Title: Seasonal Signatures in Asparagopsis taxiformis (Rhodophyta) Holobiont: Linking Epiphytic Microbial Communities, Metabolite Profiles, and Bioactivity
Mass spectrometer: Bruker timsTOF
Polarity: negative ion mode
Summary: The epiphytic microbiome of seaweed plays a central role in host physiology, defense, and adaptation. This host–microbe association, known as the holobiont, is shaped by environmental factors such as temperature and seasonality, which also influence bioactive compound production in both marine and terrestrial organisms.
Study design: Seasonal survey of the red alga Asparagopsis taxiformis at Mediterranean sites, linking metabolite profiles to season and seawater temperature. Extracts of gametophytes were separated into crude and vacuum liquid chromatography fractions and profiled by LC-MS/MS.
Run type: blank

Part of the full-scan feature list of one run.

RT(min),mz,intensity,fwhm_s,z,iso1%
11.06,703.5399,1.2e3,11,-,-
11.09,625.5053,1.6e3,15,-,-
11.09,294.1798,1.6e3,38,-,-
11.09,824.6474,1.4e3,33,-,-
11.09,657.4582,1.4e3,23,-,-
11.12,236.1059,1.4e3,28,-,-
11.14,1033.5217,1.5e3,12,1,84
11.14,736.5303,1.4e3,29,-,-
11.14,655.5699,1.1e3,7,-,-
11.16,332.2900,1.3e3,15,-,-
11.19,539.3915,1.4e3,17,-,-
11.33,661.5047,1.4e3,40,-,-
11.40,536.2947,1.6e3,10,-,-
11.48,298.2392,1.6e3,5,-,-
11.59,290.9034,1.5e3,12,-,-
11.59,254.9268,1.3e3,5,-,-
11.61,374.8605,1.6e3,13,-,-
11.61,256.9225,1.5e3,12,-,-
11.61,314.8939,1.4e3,21,-,-
11.67,416.8151,1.6e3,7,-,-
11.69,382.8425,1.4e3,8,-,-
11.69,356.8483,1.4e3,9,-,-
11.69,242.9039,1.3e3,5,-,-
11.71,160.9347,1.6e3,8,-,-
11.71,436.8214,1.5e3,7,-,-
11.73,156.9551,1.5e3,10,-,-
11.73,525.2107,1.4e3,8,-,-
11.73,303.0367,1.4e3,7,-,-
11.75,261.0599,1.3e3,5,-,-
11.87,429.2131,1.2e3,5,-,-
11.89,368.8369,1.5e3,9,-,-
11.93,408.8293,1.2e3,10,-,-
11.93,224.9062,1.2e3,9,-,-
12.02,450.8292,1.2e3,15,-,-
12.04,115.9208,1.4e3,27,-,-
12.04,668.7676,1.4e3,24,-,-
12.06,160.8930,1.7e3,8,-,-
12.10,864.7165,1.2e3,14,-,-
12.15,791.7409,1.3e3,7,-,-
12.17,758.7521,1.4e3,22,-,-
12.19,470.8424,1.7e3,35,-,-
12.19,401.3707,1.6e3,16,-,-
12.19,368.3854,1.4e3,5,-,-
12.19,732.7544,1.3e3,8,-,-
12.19,682.7718,1.2e3,11,-,-
12.19,593.8077,1.1e3,12,-,-
12.22,567.8030,1.5e3,20,-,-
12.22,662.7700,1.3e3,25,-,-
12.22,779.7316,1.3e3,10,-,-
12.22,393.8826,1.3e3,5,-,-
12.24,156.9213,1.5e3,19,-,-
12.24,629.7888,1.4e3,15,-,-
12.24,670.7577,1.3e3,24,-,-
12.26,348.3896,1.4e3,6,-,-
12.26,534.8165,1.4e3,24,-,-
12.26,637.7766,1.2e3,5,-,-
12.28,652.7892,1.6e3,27,-,-
12.28,626.7910,1.5e3,16,-,-
12.28,679.7725,1.5e3,21,-,-
12.28,331.8945,1.4e3,12,-,-
12.28,496.7960,1.2e3,17,-,-
12.31,178.9633,1.5e3,23,-,-
12.33,564.7922,1.5e3,51,-,-
12.33,630.7824,1.1e3,9,-,-
12.33,376.8660,1.1e3,7,-,-
12.34,450.8310,1.3e3,10,-,-
12.36,348.8886,1.5e3,30,-,-
12.38,425.8493,1.5e3,36,-,-
12.38,476.8369,1.4e3,22,-,-
12.41,596.7858,1.6e3,35,-,-
12.46,396.8617,1.4e3,26,-,-
12.52,330.8798,1.5e3,37,-,-
12.57,556.7978,1.6e3,51,-,-
12.57,450.8329,1.3e3,13,-,-
12.58,500.8163,1.2e3,10,-,-
12.65,304.9012,1.3e3,16,-,-
12.77,172.9582,1.6e3,40,-,-
12.81,344.8773,1.0e3,8,-,-
12.82,166.9577,1.4e3,5,-,-
12.86,381.8703,1.5e3,18,-,-
12.93,138.9109,1.2e3,7,-,-
13.08,196.9039,1.3e3,18,-,-
13.15,201.0256,1.3e3,21,-,-
13.39,156.9433,1.6e3,36,-,-
13.43,306.8977,1.6e3,29,-,-
13.44,458.8290,1.3e3,8,-,-
13.46,416.8999,1.5e3,47,-,-
13.48,540.8137,1.3e3,10,-,-
13.49,182.9892,1.3e3,4,-,-
13.51,361.8694,1.2e3,7,-,-
13.53,425.8462,1.6e3,11,-,-
13.55,408.8553,1.2e3,13,-,-
13.56,450.8388,1.6e3,17,-,-
13.58,556.7950,1.3e3,9,-,-
13.60,458.8284,1.4e3,9,-,-
13.60,401.8705,1.4e3,25,-,-
13.60,470.8371,1.2e3,5,-,-
13.65,381.8709,1.3e3,7,-,-
13.84,306.8978,1.6e3,7,-,-
13.89,458.8284,1.4e3,14,-,-
13.91,246.9429,1.7e3,40,-,-
13.91,450.8312,1.1e3,8,-,-
13.93,217.0036,1.1e3,9,-,-
13.97,176.8954,1.3e3,14,-,-
13.99,350.8394,1.5e3,26,-,-
14.35,343.2674,1.6e3,25,-,-
14.35,405.1567,1.6e3,16,-,-
14.35,421.1484,1.3e3,11,-,-
14.39,327.1794,1.5e3,30,-,-
14.44,690.2822,1.2e3,10,-,-
14.45,446.2417,1.6e3,21,-,-
14.45,673.2965,1.6e3,11,-,-
14.45,617.4822,1.6e3,29,-,-
14.45,658.2774,1.4e3,18,-,-
14.45,686.3082,1.4e3,8,-,-
14.47,430.2492,1.2e3,4,-,-
14.49,100.9336,1.4e3,24,-,-
14.56,116.9623,1.7e3,28,-,-
14.56,535.2123,1.2e3,12,-,-
14.57,429.2136,1.6e3,46,-,-
14.63,299.0449,1.4e3,25,-,-
14.66,136.8917,1.5e3,25,-,-
14.81,248.8957,1.5e3,18,-,-
